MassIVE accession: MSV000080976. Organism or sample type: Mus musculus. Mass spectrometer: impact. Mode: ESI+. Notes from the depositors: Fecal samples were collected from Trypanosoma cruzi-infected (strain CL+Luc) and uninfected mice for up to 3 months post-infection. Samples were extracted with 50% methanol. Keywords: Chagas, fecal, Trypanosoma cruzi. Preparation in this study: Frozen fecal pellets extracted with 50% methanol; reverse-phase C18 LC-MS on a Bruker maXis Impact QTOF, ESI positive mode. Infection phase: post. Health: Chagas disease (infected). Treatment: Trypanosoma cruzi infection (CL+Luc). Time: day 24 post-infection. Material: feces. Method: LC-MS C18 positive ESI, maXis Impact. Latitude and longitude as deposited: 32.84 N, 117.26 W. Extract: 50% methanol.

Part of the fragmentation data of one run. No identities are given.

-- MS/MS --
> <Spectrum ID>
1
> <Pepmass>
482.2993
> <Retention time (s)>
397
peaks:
mz:131.075 ab:17
mz:149.101 ab:8
mz:201.101 ab:6
mz:201.170 ab:4
mz:308.298 ab:71
mz:309.301 ab:10
mz:446.290 ab:28
mz:446.788 ab:14
mz:479.274 ab:5
mz:482.299 ab:100

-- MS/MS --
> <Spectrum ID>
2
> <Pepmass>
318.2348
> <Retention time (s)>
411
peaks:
mz:95.091 ab:77
mz:105.077 ab:44
mz:107.090 ab:78
mz:109.106 ab:63
mz:121.105 ab:100
mz:135.120 ab:43

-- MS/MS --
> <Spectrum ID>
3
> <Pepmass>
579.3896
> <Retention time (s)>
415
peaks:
mz:141.023 ab:56
mz:241.199 ab:22
mz:255.214 ab:18
mz:259.209 ab:15
mz:367.339 ab:100
mz:368.341 ab:32
mz:385.350 ab:67
mz:386.351 ab:21
mz:577.359 ab:28
mz:577.860 ab:18

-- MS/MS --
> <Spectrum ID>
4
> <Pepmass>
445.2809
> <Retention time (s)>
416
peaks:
mz:135.121 ab:12
mz:149.099 ab:28
mz:165.091 ab:10
mz:189.133 ab:12
mz:201.097 ab:23
mz:230.124 ab:21
mz:409.271 ab:33
mz:409.769 ab:27
mz:425.342 ab:14
mz:445.279 ab:100

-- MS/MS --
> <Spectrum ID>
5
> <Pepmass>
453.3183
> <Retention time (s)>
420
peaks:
mz:109.105 ab:5
mz:115.041 ab:15
mz:137.065 ab:10
mz:165.096 ab:7
mz:167.113 ab:3
mz:189.168 ab:3
mz:317.246 ab:6
mz:357.285 ab:3
mz:361.277 ab:4
mz:453.315 ab:100

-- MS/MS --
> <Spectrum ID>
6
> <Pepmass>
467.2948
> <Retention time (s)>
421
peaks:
mz:123.049 ab:4
mz:133.107 ab:4
mz:149.103 ab:5
mz:163.152 ab:4
mz:189.129 ab:4
mz:191.110 ab:4
mz:239.134 ab:4
mz:292.301 ab:10
mz:465.304 ab:27
mz:467.294 ab:100

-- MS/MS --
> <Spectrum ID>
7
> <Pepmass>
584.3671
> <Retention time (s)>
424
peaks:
mz:103.081 ab:3
mz:131.075 ab:14
mz:141.023 ab:3
mz:230.120 ab:2
mz:259.143 ab:2
mz:548.356 ab:23
mz:548.856 ab:17
mz:549.360 ab:7
mz:549.859 ab:2
mz:584.366 ab:100

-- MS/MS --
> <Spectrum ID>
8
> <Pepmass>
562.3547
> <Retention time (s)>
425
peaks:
mz:103.080 ab:3
mz:117.096 ab:2
mz:131.075 ab:13
mz:230.119 ab:2
mz:491.301 ab:3
mz:509.318 ab:2
mz:526.343 ab:28
mz:526.844 ab:13
mz:527.345 ab:4
mz:562.353 ab:100

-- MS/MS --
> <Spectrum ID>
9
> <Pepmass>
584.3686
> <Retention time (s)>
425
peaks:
mz:89.066 ab:2
mz:103.080 ab:3
mz:117.095 ab:2
mz:131.076 ab:15
mz:141.025 ab:3
mz:259.144 ab:2
mz:548.356 ab:26
mz:548.856 ab:13
mz:549.361 ab:8
mz:584.366 ab:100

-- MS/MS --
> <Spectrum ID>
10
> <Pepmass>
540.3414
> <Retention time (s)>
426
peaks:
mz:103.081 ab:3
mz:117.095 ab:3
mz:131.075 ab:16
mz:132.104 ab:2
mz:201.099 ab:4
mz:259.141 ab:4
mz:504.328 ab:28
mz:504.831 ab:18
mz:505.335 ab:6
mz:540.341 ab:100

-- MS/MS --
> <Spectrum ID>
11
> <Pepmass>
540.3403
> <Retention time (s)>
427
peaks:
mz:117.095 ab:2
mz:131.074 ab:8
mz:133.095 ab:2
mz:201.099 ab:2
mz:395.484 ab:2
mz:498.496 ab:1
mz:504.330 ab:19
mz:504.833 ab:8
mz:505.332 ab:6
mz:540.340 ab:100

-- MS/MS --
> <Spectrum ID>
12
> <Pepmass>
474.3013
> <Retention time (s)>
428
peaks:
mz:121.107 ab:2
mz:131.075 ab:11
mz:139.028 ab:4
mz:165.093 ab:4
mz:181.084 ab:5
mz:230.119 ab:4
mz:438.292 ab:45
mz:438.792 ab:26
mz:439.299 ab:7
mz:474.300 ab:100
